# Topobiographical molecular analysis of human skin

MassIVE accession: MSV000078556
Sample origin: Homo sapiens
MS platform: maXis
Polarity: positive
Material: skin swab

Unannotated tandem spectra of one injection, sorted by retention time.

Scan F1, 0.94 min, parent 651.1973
m/z 149.060 (9) / 197.013 (12) / 213.086 (7) / 261.112 (8) / 287.122 (9) / 307.116 (8) / 309.171 (8) / 337.102 (100) / 338.105 (43) / 339.115 (12) / 523.426 (8) / 540.164 (8) / 648.161 (8) / 649.139 (7).

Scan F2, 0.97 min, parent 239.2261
m/z 99.080 (8) / 105.033 (40) / 121.100 (9) / 145.101 (10) / 151.148 (7) / 155.106 (7) / 157.101 (8) / 163.074 (100) / 164.078 (11) / 165.083 (8) / 201.026 (7) / 205.193 (7) / 207.092 (7) / 209.017 (8).

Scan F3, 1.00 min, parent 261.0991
m/z 91.054 (49) / 113.058 (100) / 137.126 (39) / 143.104 (39) / 198.111 (45) / 199.061 (43) / 203.021 (39) / 205.086 (47) / 205.191 (51) / 215.064 (45) / 225.107 (47) / 245.069 (80) / 245.224 (53) / 259.111 (53).

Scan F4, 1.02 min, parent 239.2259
m/z 98.102 (7) / 105.032 (28) / 115.055 (6) / 115.078 (6) / 123.118 (7) / 160.085 (7) / 163.074 (100) / 164.076 (19) / 167.054 (6) / 173.051 (8) / 182.111 (7) / 205.018 (7) / 205.123 (6) / 219.136 (8).

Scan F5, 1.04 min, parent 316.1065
m/z 104.981 (5) / 105.032 (33) / 106.031 (6) / 113.051 (6) / 130.081 (7) / 149.058 (100) / 150.061 (11) / 177.092 (42) / 178.096 (6) / 237.004 (7) / 247.058 (5) / 265.098 (8) / 274.859 (6) / 279.219 (6).

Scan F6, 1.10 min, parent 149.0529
m/z 89.013 (14) / 98.975 (16) / 105.032 (100) / 107.047 (16) / 112.007 (15) / 116.049 (18) / 118.062 (13) / 121.025 (16) / 121.097 (13) / 138.045 (14).

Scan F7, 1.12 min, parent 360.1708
m/z 93.069 (2) / 105.033 (33) / 106.037 (5) / 116.054 (2) / 163.074 (100) / 164.078 (11) / 177.107 (2) / 221.116 (2) / 236.860 (3) / 246.069 (3) / 250.094 (2) / 313.106 (2) / 321.115 (2) / 335.983 (2).

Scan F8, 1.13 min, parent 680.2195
m/z 164.084 (6) / 164.990 (5) / 188.075 (5) / 217.063 (6) / 243.007 (5) / 315.122 (6) / 337.103 (61) / 338.105 (8) / 347.193 (6) / 360.937 (6) / 365.134 (100) / 366.140 (27) / 367.141 (11) / 427.133 (6).

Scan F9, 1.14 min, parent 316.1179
m/z 105.033 (34) / 126.103 (7) / 138.984 (5) / 142.061 (5) / 149.058 (100) / 177.090 (35) / 216.964 (5) / 226.960 (5) / 231.959 (5) / 233.099 (8) / 248.909 (6) / 255.042 (7) / 263.967 (6) / 281.097 (5).

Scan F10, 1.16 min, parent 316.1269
m/z 105.032 (60) / 106.036 (6) / 120.977 (7) / 147.902 (5) / 149.058 (100) / 150.062 (27) / 151.101 (6) / 157.091 (5) / 171.100 (6) / 177.088 (36) / 203.064 (7) / 247.055 (6) / 251.201 (5) / 289.093 (6).

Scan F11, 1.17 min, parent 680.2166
m/z 111.118 (4) / 197.016 (5) / 243.093 (4) / 265.069 (4) / 337.102 (54) / 338.019 (5) / 338.110 (16) / 365.039 (5) / 365.134 (100) / 365.183 (5) / 366.139 (20) / 438.186 (5) / 481.176 (5) / 488.799 (5).

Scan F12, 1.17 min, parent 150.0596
m/z 97.931 (17) / 105.032 (100) / 106.038 (28) / 112.957 (14) / 121.027 (20) / 132.007 (19) / 139.016 (29) / 141.087 (18) / 150.061 (36).

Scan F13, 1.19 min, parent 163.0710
m/z 97.990 (5) / 99.042 (5) / 105.033 (100) / 106.036 (5) / 117.055 (6) / 118.038 (5) / 121.095 (5) / 123.037 (5) / 125.098 (5) / 134.068 (7) / 144.045 (6) / 145.094 (5) / 163.074 (96).

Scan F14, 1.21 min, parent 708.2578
m/z 178.996 (8) / 233.020 (8) / 267.044 (7) / 321.097 (7) / 335.057 (8) / 344.143 (7) / 351.891 (10) / 365.133 (100) / 366.138 (36) / 367.139 (9) / 369.000 (7) / 369.314 (8) / 408.244 (7) / 622.620 (7).

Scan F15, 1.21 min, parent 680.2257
m/z 261.104 (5) / 292.943 (5) / 321.243 (5) / 329.181 (6) / 337.101 (61) / 338.108 (16) / 339.106 (4) / 365.134 (100) / 366.135 (20) / 367.129 (7) / 374.128 (5) / 517.272 (5) / 613.161 (5) / 619.795 (5).

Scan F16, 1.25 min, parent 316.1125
m/z 105.033 (39) / 135.081 (9) / 147.093 (9) / 149.058 (100) / 150.062 (31) / 151.072 (8) / 160.080 (8) / 177.088 (43) / 178.093 (12) / 178.149 (9) / 237.074 (9) / 292.891 (8) / 297.170 (9) / 311.904 (9).

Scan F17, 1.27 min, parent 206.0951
m/z 105.036 (9) / 114.970 (7) / 115.053 (7) / 117.054 (12) / 118.064 (19) / 132.077 (10) / 140.003 (7) / 144.077 (10) / 146.059 (35) / 147.063 (11) / 160.103 (7) / 163.938 (11) / 188.069 (100) / 189.073 (9).

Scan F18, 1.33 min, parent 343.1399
m/z 105.032 (42) / 150.020 (4) / 152.061 (5) / 163.073 (100) / 164.076 (19) / 165.082 (8) / 207.098 (6) / 228.165 (5) / 300.056 (5) / 301.142 (5) / 307.053 (4) / 323.077 (4) / 325.087 (5) / 340.267 (5).

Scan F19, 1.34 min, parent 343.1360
m/z 105.032 (26) / 118.083 (3) / 163.073 (100) / 163.184 (2) / 164.078 (18) / 165.077 (2) / 181.082 (2) / 224.061 (2) / 256.990 (2) / 261.025 (2) / 263.072 (2) / 263.166 (2) / 326.017 (4) / 341.247 (2).

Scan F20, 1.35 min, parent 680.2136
m/z 194.936 (6) / 203.035 (6) / 279.104 (5) / 337.103 (40) / 338.107 (14) / 353.235 (5) / 365.134 (100) / 366.138 (44) / 367.127 (6) / 368.141 (5) / 421.052 (5).

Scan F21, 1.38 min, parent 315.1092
m/z 105.032 (28) / 127.072 (7) / 149.059 (100) / 150.064 (11) / 159.078 (8) / 177.090 (47) / 199.055 (6) / 201.187 (6) / 245.047 (6) / 254.254 (6) / 271.258 (6) / 273.046 (7) / 297.119 (7) / 305.168 (6).

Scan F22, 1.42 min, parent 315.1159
m/z 105.032 (76) / 105.069 (9) / 106.036 (21) / 117.072 (8) / 123.045 (8) / 143.108 (8) / 149.058 (100) / 155.126 (8) / 177.089 (33) / 185.023 (8) / 194.975 (10) / 261.263 (8) / 265.085 (8) / 313.294 (8).

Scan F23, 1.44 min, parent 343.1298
m/z 91.948 (5) / 105.032 (45) / 106.035 (8) / 163.074 (100) / 164.077 (16) / 165.074 (6) / 183.106 (4) / 193.078 (5) / 198.884 (5) / 206.972 (7) / 272.031 (5) / 280.214 (5) / 285.985 (5) / 329.177 (8).

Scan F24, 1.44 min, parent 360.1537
m/z 91.058 (3) / 105.031 (27) / 116.053 (3) / 145.094 (2) / 149.021 (3) / 160.984 (2) / 163.074 (100) / 164.078 (20) / 189.923 (2) / 195.122 (3) / 237.028 (2) / 245.062 (2) / 301.142 (2) / 358.252 (2).

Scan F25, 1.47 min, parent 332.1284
m/z 105.033 (16) / 105.052 (2) / 106.053 (2) / 137.057 (2) / 149.058 (100) / 149.083 (2) / 150.062 (20) / 151.038 (2) / 151.061 (4) / 151.095 (4) / 169.916 (2) / 171.095 (4) / 179.001 (3) / 269.144 (2).

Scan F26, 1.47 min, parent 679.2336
m/z 105.030 (5) / 149.050 (5) / 163.075 (7) / 249.044 (6) / 261.109 (5) / 315.863 (4) / 337.103 (48) / 337.836 (5) / 338.107 (8) / 365.134 (100) / 366.136 (30) / 367.139 (7) / 565.183 (5).

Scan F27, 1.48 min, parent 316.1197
m/z 91.056 (6) / 105.032 (48) / 123.041 (7) / 149.058 (100) / 150.062 (13) / 151.062 (6) / 177.090 (36) / 191.994 (6) / 215.053 (6) / 225.128 (7) / 228.009 (8) / 245.978 (8) / 285.283 (7) / 299.278 (8).

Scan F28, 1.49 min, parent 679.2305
m/z 105.034 (6) / 219.092 (5) / 243.098 (7) / 313.926 (6) / 337.102 (64) / 338.106 (11) / 339.102 (6) / 365.135 (100) / 366.137 (37) / 367.144 (5) / 425.831 (5) / 428.107 (6) / 439.036 (5) / 466.763 (6).

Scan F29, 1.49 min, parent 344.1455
m/z 91.052 (5) / 101.062 (5) / 105.033 (61) / 106.037 (7) / 107.038 (6) / 112.968 (5) / 163.073 (100) / 164.077 (12) / 165.074 (8) / 169.083 (5) / 185.085 (7) / 221.077 (6) / 250.042 (5) / 262.112 (5).

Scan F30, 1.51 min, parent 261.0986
m/z 107.088 (51) / 113.055 (45) / 132.097 (45) / 143.106 (45) / 151.069 (45) / 170.064 (49) / 171.064 (53) / 203.078 (47) / 216.934 (53) / 225.041 (47) / 227.160 (51) / 243.228 (51) / 244.116 (100) / 259.089 (74).

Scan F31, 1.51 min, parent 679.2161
m/z 163.072 (6) / 164.069 (7) / 251.015 (6) / 261.109 (7) / 295.179 (6) / 311.181 (10) / 314.212 (7) / 337.101 (73) / 338.102 (15) / 363.282 (7) / 365.134 (100) / 366.137 (36) / 367.141 (14) / 623.359 (6).

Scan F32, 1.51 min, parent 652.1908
m/z 261.111 (7) / 285.262 (6) / 300.997 (6) / 310.148 (6) / 326.057 (6) / 327.156 (5) / 337.102 (100) / 338.104 (34) / 342.946 (5) / 347.193 (5) / 365.135 (10) / 402.946 (5) / 415.036 (5) / 435.075 (5).

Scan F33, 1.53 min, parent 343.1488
m/z 105.031 (39) / 106.041 (6) / 141.103 (5) / 149.138 (5) / 163.073 (100) / 164.077 (15) / 165.084 (5) / 181.055 (6) / 241.015 (5) / 248.997 (5) / 259.169 (5) / 268.045 (5) / 283.144 (5) / 323.038 (5).

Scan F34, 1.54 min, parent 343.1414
m/z 105.033 (22) / 115.080 (2) / 139.110 (3) / 140.936 (3) / 153.087 (3) / 163.074 (100) / 164.079 (15) / 181.029 (3) / 223.083 (4) / 266.989 (3) / 273.193 (3) / 304.921 (4) / 327.081 (5) / 341.254 (6).

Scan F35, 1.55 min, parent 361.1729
m/z 105.032 (35) / 106.036 (4) / 163.074 (100) / 164.078 (13) / 199.058 (3) / 250.083 (2) / 286.055 (3) / 289.066 (2) / 291.033 (2) / 301.138 (2) / 306.865 (2) / 317.190 (3) / 331.222 (3) / 344.188 (3).

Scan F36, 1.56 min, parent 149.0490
m/z 105.032 (100) / 106.038 (17) / 109.099 (12) / 110.006 (11) / 116.046 (11) / 121.031 (12) / 130.013 (11) / 132.001 (15) / 139.028 (15) / 141.049 (11) / 145.099 (13).

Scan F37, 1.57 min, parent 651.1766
m/z 178.908 (8) / 233.087 (6) / 261.147 (9) / 315.122 (7) / 337.102 (100) / 338.104 (22) / 339.105 (11) / 353.078 (14) / 357.091 (7) / 471.129 (7) / 492.238 (7) / 527.541 (6) / 536.930 (7) / 543.279 (7).

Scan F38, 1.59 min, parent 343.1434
m/z 105.032 (34) / 106.037 (6) / 133.073 (4) / 152.950 (5) / 163.073 (100) / 164.078 (16) / 165.076 (5) / 184.971 (5) / 225.050 (5) / 284.051 (4) / 291.722 (4) / 299.296 (4) / 301.097 (4) / 327.077 (7).

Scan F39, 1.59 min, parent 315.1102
m/z 105.032 (26) / 106.034 (10) / 123.041 (5) / 149.058 (100) / 156.108 (4) / 177.089 (33) / 203.878 (5) / 215.044 (5) / 227.086 (5) / 237.105 (4) / 245.038 (5) / 255.095 (6) / 279.157 (5) / 313.086 (5).

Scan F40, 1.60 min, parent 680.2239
m/z 243.102 (4) / 321.125 (4) / 337.101 (49) / 338.108 (11) / 339.113 (5) / 365.134 (100) / 366.138 (26) / 367.138 (8) / 381.101 (4) / 397.160 (4) / 471.094 (5) / 477.424 (5) / 507.022 (4) / 514.156 (4).

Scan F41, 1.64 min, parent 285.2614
m/z 111.079 (45) / 117.088 (64) / 129.088 (47) / 131.104 (61) / 135.117 (100) / 139.114 (64) / 149.131 (66) / 153.123 (58) / 167.143 (56) / 173.153 (56) / 187.168 (81) / 208.121 (47) / 243.233 (95) / 267.056 (60).

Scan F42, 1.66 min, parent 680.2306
m/z 202.979 (4) / 209.051 (5) / 257.074 (5) / 260.942 (5) / 337.102 (63) / 338.109 (12) / 352.884 (5) / 353.060 (6) / 364.952 (5) / 365.134 (100) / 366.139 (19) / 367.139 (7) / 527.144 (5) / 604.634 (4).

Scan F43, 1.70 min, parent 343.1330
m/z 97.967 (5) / 102.938 (5) / 105.032 (48) / 150.067 (5) / 152.026 (5) / 163.074 (100) / 164.079 (16) / 189.088 (5) / 284.989 (4) / 299.017 (6) / 306.047 (4) / 319.897 (4) / 331.225 (5) / 340.894 (5).

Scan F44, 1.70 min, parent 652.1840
m/z 105.030 (8) / 261.099 (7) / 267.089 (8) / 295.076 (7) / 337.103 (100) / 338.106 (32) / 339.109 (14) / 365.130 (10) / 366.145 (7) / 395.348 (8) / 428.070 (7) / 443.174 (8).

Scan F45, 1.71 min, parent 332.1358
m/z 105.033 (24) / 114.961 (4) / 136.078 (4) / 137.059 (4) / 149.058 (100) / 149.138 (4) / 150.063 (11) / 151.065 (6) / 151.089 (4) / 155.069 (4) / 223.038 (4) / 228.076 (4) / 244.089 (5) / 247.012 (4).

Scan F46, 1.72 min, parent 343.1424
m/z 105.032 (31) / 106.036 (10) / 111.037 (4) / 154.967 (4) / 163.074 (100) / 164.079 (15) / 223.127 (4) / 244.065 (4) / 281.147 (4) / 299.189 (5) / 301.139 (5) / 326.021 (5) / 327.065 (5) / 327.188 (5).

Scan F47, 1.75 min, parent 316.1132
m/z 105.032 (31) / 106.036 (7) / 123.043 (6) / 132.098 (6) / 149.057 (100) / 150.062 (17) / 177.091 (39) / 183.043 (6) / 202.979 (6) / 210.959 (6) / 229.191 (6) / 271.094 (6) / 291.084 (6) / 296.246 (6).

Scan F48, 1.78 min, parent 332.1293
m/z 105.032 (25) / 106.035 (11) / 148.839 (4) / 148.995 (4) / 149.058 (100) / 149.089 (4) / 150.060 (11) / 151.061 (7) / 171.095 (4) / 197.127 (4) / 251.147 (4) / 271.016 (5) / 291.155 (4) / 296.051 (4).

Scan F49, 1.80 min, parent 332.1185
m/z 105.032 (28) / 106.034 (4) / 109.101 (5) / 111.118 (4) / 149.058 (100) / 150.065 (11) / 151.065 (4) / 167.066 (6) / 178.066 (5) / 201.173 (4) / 213.078 (4) / 250.942 (4) / 259.089 (4) / 296.910 (5).

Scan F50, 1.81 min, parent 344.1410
m/z 97.026 (4) / 105.033 (32) / 106.033 (7) / 108.088 (4) / 123.043 (4) / 154.935 (4) / 163.074 (100) / 164.079 (14) / 185.079 (6) / 250.156 (4) / 265.011 (4) / 327.060 (4) / 328.211 (5) / 342.181 (4).

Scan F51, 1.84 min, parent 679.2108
m/z 143.116 (4) / 261.100 (4) / 279.121 (5) / 291.108 (4) / 337.103 (58) / 338.106 (5) / 365.133 (100) / 365.313 (4) / 366.135 (39) / 366.929 (5) / 367.142 (10) / 493.695 (4) / 595.440 (4) / 622.208 (4).

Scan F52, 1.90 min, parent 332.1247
m/z 105.032 (18) / 106.035 (4) / 124.040 (4) / 149.058 (100) / 150.061 (17) / 169.085 (3) / 229.112 (4) / 229.194 (3) / 255.031 (3) / 274.038 (4) / 287.206 (4) / 293.004 (4) / 303.119 (4) / 315.120 (20).

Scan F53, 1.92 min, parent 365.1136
m/z 149.026 (92) / 163.118 (96) / 165.087 (80) / 180.182 (96) / 185.077 (88) / 189.028 (76) / 191.147 (84) / 203.041 (76) / 240.938 (88) / 243.100 (76) / 244.089 (92) / 301.004 (92) / 321.079 (100) / 338.158 (80).

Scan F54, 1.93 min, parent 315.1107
m/z 105.032 (20) / 106.035 (6) / 109.097 (5) / 126.027 (5) / 147.115 (6) / 149.058 (100) / 150.061 (8) / 160.995 (5) / 177.089 (46) / 191.072 (5) / 203.104 (6) / 255.155 (5) / 263.098 (7) / 313.161 (5).

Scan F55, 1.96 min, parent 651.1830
m/z 186.006 (7) / 219.016 (5) / 267.164 (5) / 315.118 (5) / 337.104 (100) / 337.166 (6) / 338.107 (37) / 339.099 (6) / 341.030 (6) / 360.254 (6) / 365.131 (10) / 369.983 (6) / 465.158 (6) / 585.425 (6).

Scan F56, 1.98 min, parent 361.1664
m/z 105.032 (29) / 106.035 (5) / 124.051 (3) / 149.024 (3) / 163.074 (100) / 164.076 (12) / 165.081 (6) / 241.086 (3) / 261.115 (4) / 268.075 (3) / 280.101 (4) / 289.012 (3) / 301.142 (4) / 302.994 (3).

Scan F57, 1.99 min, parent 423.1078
m/z 123.044 (38) / 139.036 (35) / 140.043 (9) / 148.045 (6) / 165.055 (17) / 223.093 (19) / 225.108 (14) / 231.077 (7) / 291.084 (100) / 292.088 (25) / 293.090 (8) / 296.095 (7) / 325.063 (9) / 383.114 (6).

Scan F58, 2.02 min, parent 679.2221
m/z 165.082 (5) / 185.007 (6) / 220.094 (8) / 262.106 (5) / 321.029 (7) / 323.220 (6) / 337.103 (62) / 338.107 (28) / 339.122 (6) / 365.133 (100) / 366.135 (58) / 367.143 (10) / 400.874 (7) / 473.111 (6).

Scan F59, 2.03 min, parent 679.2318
m/z 153.055 (4) / 201.983 (4) / 219.999 (4) / 222.119 (4) / 234.982 (4) / 239.000 (4) / 332.138 (4) / 337.102 (68) / 338.103 (20) / 339.109 (4) / 339.292 (5) / 365.134 (100) / 366.135 (28) / 367.137 (13).

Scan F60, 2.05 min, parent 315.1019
m/z 97.022 (6) / 101.056 (5) / 105.032 (34) / 106.035 (11) / 140.038 (5) / 149.059 (100) / 150.062 (10) / 177.090 (27) / 178.097 (5) / 193.137 (5) / 209.080 (5) / 217.093 (5) / 280.161 (5) / 313.160 (9).

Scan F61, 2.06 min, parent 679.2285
m/z 150.062 (3) / 282.041 (4) / 327.009 (3) / 335.181 (5) / 337.100 (48) / 338.106 (15) / 339.103 (5) / 365.134 (100) / 366.137 (12) / 367.140 (5) / 369.107 (3) / 509.084 (4) / 514.103 (4) / 534.147 (3).

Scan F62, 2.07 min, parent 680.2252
m/z 123.037 (2) / 223.024 (2) / 281.080 (2) / 321.008 (3) / 337.102 (53) / 338.108 (9) / 339.098 (4) / 339.124 (5) / 347.097 (3) / 365.135 (100) / 366.139 (33) / 430.142 (3) / 443.341 (3) / 534.331 (3).

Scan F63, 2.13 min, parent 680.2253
m/z 107.044 (4) / 147.038 (3) / 149.063 (3) / 195.111 (3) / 335.148 (3) / 337.103 (45) / 338.106 (9) / 341.063 (3) / 365.133 (100) / 366.137 (25) / 383.212 (5) / 404.161 (3) / 471.008 (3) / 629.868 (4).

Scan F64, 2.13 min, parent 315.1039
m/z 105.032 (33) / 117.092 (9) / 123.041 (11) / 125.091 (8) / 131.047 (7) / 145.034 (8) / 149.058 (100) / 150.063 (18) / 164.997 (7) / 171.012 (7) / 177.089 (44) / 259.051 (8) / 295.076 (7) / 303.229 (7).

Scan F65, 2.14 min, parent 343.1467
m/z 105.031 (37) / 107.036 (4) / 123.040 (4) / 123.081 (4) / 134.972 (4) / 149.097 (4) / 153.058 (4) / 163.073 (100) / 164.076 (12) / 181.048 (4) / 301.137 (4) / 313.120 (4) / 320.164 (4) / 341.153 (6).

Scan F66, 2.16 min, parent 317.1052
m/z 105.032 (51) / 106.035 (11) / 143.089 (7) / 149.058 (100) / 150.061 (24) / 153.050 (8) / 170.059 (7) / 171.096 (13) / 177.088 (42) / 209.078 (11) / 210.083 (8) / 285.061 (8) / 312.192 (8) / 315.139 (8).

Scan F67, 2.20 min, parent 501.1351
m/z 133.046 (42) / 165.054 (46) / 174.072 (44) / 185.078 (70) / 186.086 (47) / 245.081 (47) / 250.068 (46) / 251.135 (47) / 261.108 (100) / 268.065 (46) / 273.072 (46) / 281.124 (46) / 291.084 (44) / 365.142 (42).

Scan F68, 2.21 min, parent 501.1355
m/z 105.029 (65) / 149.058 (55) / 153.052 (73) / 181.048 (93) / 197.081 (70) / 252.068 (60) / 261.105 (75) / 275.163 (58) / 376.061 (63) / 386.128 (63) / 399.959 (60) / 413.240 (60) / 498.650 (75) / 499.263 (100).

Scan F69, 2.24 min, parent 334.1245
m/z 95.041 (5) / 105.032 (20) / 106.034 (10) / 123.041 (5) / 137.057 (16) / 149.058 (100) / 150.061 (19) / 151.060 (5) / 167.066 (15) / 183.102 (4) / 188.070 (11) / 241.061 (5) / 259.111 (5) / 332.149 (5).

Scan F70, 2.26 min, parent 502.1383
m/z 137.055 (66) / 154.055 (78) / 181.048 (100) / 185.080 (66) / 186.076 (78) / 209.074 (72) / 258.993 (69) / 264.128 (75) / 271.098 (69) / 323.277 (69) / 343.088 (66) / 348.075 (72) / 348.108 (66) / 391.133 (66).

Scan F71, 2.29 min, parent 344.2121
m/z 105.032 (49) / 123.078 (5) / 133.085 (5) / 140.005 (5) / 163.074 (100) / 164.077 (12) / 167.067 (5) / 182.055 (8) / 218.084 (5) / 257.109 (5) / 259.111 (5) / 265.163 (5) / 325.085 (6) / 327.200 (11).

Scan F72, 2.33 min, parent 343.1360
m/z 93.028 (7) / 105.033 (49) / 106.037 (9) / 132.100 (4) / 163.074 (100) / 163.128 (4) / 164.077 (15) / 181.045 (12) / 199.055 (7) / 235.082 (4) / 292.147 (5) / 298.230 (4) / 313.015 (4) / 328.229 (4).

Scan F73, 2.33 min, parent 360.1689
m/z 91.056 (3) / 105.031 (44) / 106.037 (4) / 133.099 (3) / 163.074 (100) / 164.076 (12) / 165.077 (3) / 171.038 (3) / 186.074 (3) / 193.109 (4) / 217.069 (3) / 241.046 (3) / 325.092 (3) / 328.132 (3).

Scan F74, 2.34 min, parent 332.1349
m/z 105.032 (21) / 106.036 (6) / 111.114 (4) / 123.048 (4) / 137.094 (4) / 148.122 (4) / 149.058 (100) / 150.062 (27) / 189.088 (6) / 193.054 (6) / 203.050 (5) / 226.047 (4) / 230.131 (4) / 295.070 (4).

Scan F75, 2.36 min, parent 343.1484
m/z 101.058 (4) / 105.033 (39) / 107.057 (6) / 132.093 (5) / 163.074 (100) / 164.075 (20) / 165.089 (4) / 181.047 (9) / 195.095 (5) / 197.988 (4) / 225.113 (4) / 325.090 (5) / 341.192 (6) / 341.236 (4).

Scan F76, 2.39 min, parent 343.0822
m/z 105.033 (35) / 106.035 (5) / 129.022 (4) / 153.087 (4) / 163.074 (100) / 164.075 (5) / 165.079 (5) / 181.048 (13) / 218.066 (4) / 221.089 (5) / 263.089 (4) / 300.122 (4) / 301.140 (6) / 332.678 (4).

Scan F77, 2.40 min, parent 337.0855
m/z 98.977 (39) / 109.101 (32) / 111.045 (39) / 113.053 (39) / 158.067 (31) / 178.999 (35) / 196.107 (35) / 207.070 (34) / 211.129 (31) / 239.117 (31) / 289.158 (37) / 309.032 (32) / 314.216 (32) / 335.146 (100).

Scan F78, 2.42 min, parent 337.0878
m/z 143.106 (15) / 191.136 (14) / 195.028 (15) / 217.189 (17) / 227.140 (15) / 233.105 (16) / 240.265 (19) / 243.056 (15) / 257.234 (16) / 264.047 (19) / 281.054 (16) / 304.300 (15) / 305.172 (15) / 335.144 (100).

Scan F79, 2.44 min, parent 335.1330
m/z 105.034 (20) / 127.074 (15) / 133.089 (14) / 139.110 (23) / 149.057 (89) / 150.062 (100) / 171.118 (15) / 172.066 (15) / 193.042 (13) / 256.026 (13) / 283.027 (14) / 297.092 (14) / 316.185 (15) / 318.150 (14).

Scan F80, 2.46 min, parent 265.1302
m/z 97.097 (33) / 131.088 (55) / 159.115 (33) / 187.109 (36) / 207.098 (40) / 209.114 (42) / 213.109 (42) / 219.042 (30) / 229.117 (36) / 231.118 (44) / 247.093 (39) / 249.108 (100) / 250.117 (35) / 263.117 (36).

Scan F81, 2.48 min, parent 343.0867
m/z 94.074 (7) / 105.033 (63) / 106.036 (9) / 123.043 (5) / 140.047 (8) / 163.074 (100) / 164.075 (5) / 181.049 (19) / 193.057 (6) / 257.074 (6) / 261.119 (5) / 325.092 (7) / 341.075 (7) / 341.189 (5).

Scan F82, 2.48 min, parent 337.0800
m/z 119.040 (65) / 122.059 (61) / 143.101 (90) / 157.086 (77) / 194.077 (68) / 231.049 (84) / 250.083 (68) / 253.947 (65) / 257.245 (100) / 272.087 (77) / 291.064 (71) / 295.049 (65) / 335.152 (77) / 335.236 (84).

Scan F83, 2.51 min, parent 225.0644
m/z 91.053 (6) / 119.047 (14) / 121.027 (6) / 147.042 (12) / 148.045 (5) / 149.023 (8) / 171.116 (6) / 175.038 (58) / 176.042 (6) / 183.065 (5) / 192.041 (20) / 207.064 (100) / 208.066 (22) / 209.082 (5).

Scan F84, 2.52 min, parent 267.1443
m/z 95.047 (33) / 117.068 (32) / 121.005 (33) / 145.051 (33) / 169.083 (44) / 187.073 (45) / 193.056 (33) / 214.130 (33) / 225.077 (34) / 227.137 (37) / 247.224 (37) / 249.109 (100) / 265.102 (38) / 265.141 (75).

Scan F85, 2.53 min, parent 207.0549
m/z 91.053 (6) / 104.024 (7) / 119.048 (16) / 133.102 (5) / 147.043 (31) / 148.046 (9) / 149.056 (9) / 167.099 (5) / 175.037 (100) / 176.040 (17) / 179.071 (5) / 192.039 (12) / 193.044 (5) / 205.081 (5).

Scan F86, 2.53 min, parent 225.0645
m/z 91.054 (3) / 117.031 (3) / 118.040 (5) / 119.048 (5) / 121.027 (5) / 147.042 (11) / 149.021 (5) / 175.038 (35) / 176.040 (7) / 183.064 (4) / 191.137 (4) / 192.040 (11) / 207.063 (100) / 208.066 (17).

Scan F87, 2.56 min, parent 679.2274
m/z 137.054 (5) / 151.033 (5) / 180.994 (5) / 219.101 (5) / 249.056 (5) / 249.116 (5) / 337.104 (66) / 338.106 (16) / 339.180 (6) / 346.127 (5) / 365.133 (100) / 366.138 (47) / 367.154 (6) / 538.263 (5).

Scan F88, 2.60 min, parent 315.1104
m/z 105.032 (45) / 106.034 (6) / 116.057 (10) / 149.058 (100) / 150.062 (13) / 151.037 (9) / 155.086 (7) / 177.089 (14) / 271.117 (7) / 274.111 (6) / 279.137 (17) / 280.136 (8) / 283.154 (8) / 296.095 (7).

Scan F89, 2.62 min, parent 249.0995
m/z 90.040 (35) / 102.044 (57) / 116.057 (36) / 118.043 (36) / 134.038 (41) / 151.055 (38) / 171.086 (35) / 175.068 (38) / 177.160 (42) / 187.075 (100) / 207.065 (34) / 230.223 (39) / 231.093 (54) / 245.087 (39).

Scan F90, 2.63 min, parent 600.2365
m/z 105.031 (15) / 161.095 (13) / 163.075 (16) / 188.077 (13) / 189.091 (13) / 204.077 (17) / 205.080 (12) / 249.110 (100) / 250.114 (21) / 251.122 (17) / 267.121 (24) / 283.150 (13) / 337.104 (13) / 365.136 (43).

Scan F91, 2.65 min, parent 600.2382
m/z 159.078 (14) / 160.050 (8) / 163.075 (14) / 187.076 (10) / 231.108 (8) / 232.113 (8) / 249.110 (100) / 250.118 (46) / 251.124 (14) / 267.121 (67) / 268.121 (16) / 337.094 (11) / 365.134 (32) / 401.152 (9).
